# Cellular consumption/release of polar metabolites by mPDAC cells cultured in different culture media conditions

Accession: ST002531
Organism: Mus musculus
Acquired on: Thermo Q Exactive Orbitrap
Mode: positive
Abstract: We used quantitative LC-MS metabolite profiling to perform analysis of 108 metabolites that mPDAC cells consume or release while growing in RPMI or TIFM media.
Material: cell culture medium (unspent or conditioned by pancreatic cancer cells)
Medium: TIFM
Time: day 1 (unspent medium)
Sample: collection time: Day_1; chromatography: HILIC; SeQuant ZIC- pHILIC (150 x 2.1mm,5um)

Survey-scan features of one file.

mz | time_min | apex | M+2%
260.137 | 7.49 | 5.3e4 | -
119.083 | 7.49 | 4.6e4 | -
190.958 | 7.49 | 4.4e4 | -
175.002 | 7.49 | 4.1e4 | -
128.082 | 7.49 | 4.0e4 | -
249.135 | 7.49 | 4.0e4 | -
136.062 | 7.49 | 3.8e4 | -
184.072 | 7.51 | 5.7e5 | -
86.060 | 7.51 | 2.9e5 | -
228.099 | 7.51 | 9.4e4 | -
162.097 | 7.51 | 8.6e4 | -
181.100 | 7.51 | 5.7e4 | -
156.139 | 7.51 | 4.5e4 | -
162.078 | 7.53 | 1.2e5 | -
316.191 | 7.53 | 8.8e4 | -
518.902 | 7.53 | 4.3e4 | -
137.083 | 7.55 | 1.4e5 | -
131.083 | 7.55 | 8.5e4 | -
424.015 | 7.55 | 7.5e4 | -
330.203 | 7.55 | 6.2e4 | -
328.219 | 7.55 | 5.6e4 | -
105.068 | 7.55 | 5.0e4 | -
106.075 | 7.55 | 4.9e4 | -
186.149 | 7.55 | 4.7e4 | -
224.134 | 7.55 | 4.0e4 | -
243.080 | 7.57 | 2.6e5 | -
283.073 | 7.57 | 2.3e5 | -
129.103 | 7.57 | 2.2e5 | -
213.160 | 7.57 | 7.5e4 | -
198.124 | 7.57 | 4.6e4 | -
157.061 | 7.57 | 4.2e4 | -
130.081 | 7.59 | 2.7e5 | -
130.091 | 7.59 | 2.3e5 | -
130.100 | 7.59 | 1.3e5 | -
107.674 | 7.59 | 7.6e4 | -
262.150 | 7.59 | 6.8e4 | -
144.928 | 7.59 | 6.2e4 | -
390.170 | 7.59 | 5.1e4 | -
235.081 | 7.59 | 5.0e4 | -
182.049 | 7.59 | 4.5e4 | -
264.156 | 7.61 | 5.5e5 | -
130.093 | 7.61 | 1.6e5 | -
190.050 | 7.61 | 7.8e4 | -
368.219 | 7.61 | 7.8e4 | -
130.107 | 7.61 | 6.5e4 | -
208.134 | 7.61 | 5.5e4 | -
257.223 | 7.61 | 4.9e4 | -
424.364 | 7.61 | 4.8e4 | -
182.118 | 7.61 | 4.6e4 | -
118.081 | 7.63 | 4.6e5 | -
118.080 | 7.63 | 3.9e5 | -
84.081 | 7.63 | 3.4e5 | -
195.135 | 7.63 | 1.9e5 | -
236.145 | 7.63 | 1.9e5 | -
247.149 | 7.63 | 1.8e5 | -
154.045 | 7.63 | 1.7e5 | -
378.170 | 7.63 | 1.3e5 | -
177.116 | 7.63 | 1.3e5 | -
131.084 | 7.63 | 1.3e5 | -
182.132 | 7.63 | 1.1e5 | -
286.153 | 7.63 | 7.6e4 | -
346.195 | 7.63 | 7.2e4 | -
283.166 | 7.63 | 7.1e4 | -
252.145 | 7.63 | 5.3e4 | -
227.561 | 7.63 | 4.5e4 | -
298.177 | 7.63 | 4.4e4 | -
170.093 | 7.65 | 5.0e5 | -
118.074 | 7.65 | 4.0e5 | -
118.099 | 7.65 | 2.5e5 | -
360.199 | 7.65 | 1.9e5 | -
178.108 | 7.65 | 1.4e5 | -
341.175 | 7.65 | 1.2e5 | -
135.103 | 7.65 | 1.2e5 | -
104.075 | 7.65 | 1.0e5 | -
98.072 | 7.65 | 6.8e4 | -
254.116 | 7.65 | 6.0e4 | -
350.420 | 7.65 | 6.0e4 | -
114.092 | 7.65 | 5.6e4 | -
250.888 | 7.65 | 5.4e4 | -
142.117 | 7.65 | 5.2e4 | -
174.113 | 7.65 | 5.2e4 | -
237.907 | 7.65 | 4.7e4 | -
496.422 | 7.65 | 3.9e4 | -
329.175 | 7.67 | 4.4e5 | -
76.094 | 7.67 | 2.9e5 | -
265.102 | 7.67 | 2.1e5 | -
196.064 | 7.67 | 2.0e5 | -
122.100 | 7.67 | 1.7e5 | -
637.987 | 7.67 | 1.4e5 | -
411.286 | 7.67 | 1.2e5 | -
254.126 | 7.67 | 1.1e5 | -
401.888 | 7.67 | 8.3e4 | -
261.145 | 7.67 | 7.8e4 | -
159.437 | 7.67 | 7.2e4 | -
196.081 | 7.67 | 6.8e4 | -
256.176 | 7.67 | 6.7e4 | -
125.108 | 7.67 | 6.5e4 | -
586.864 | 7.67 | 6.4e4 | -
452.395 | 7.67 | 6.4e4 | -
202.108 | 7.67 | 6.3e4 | -
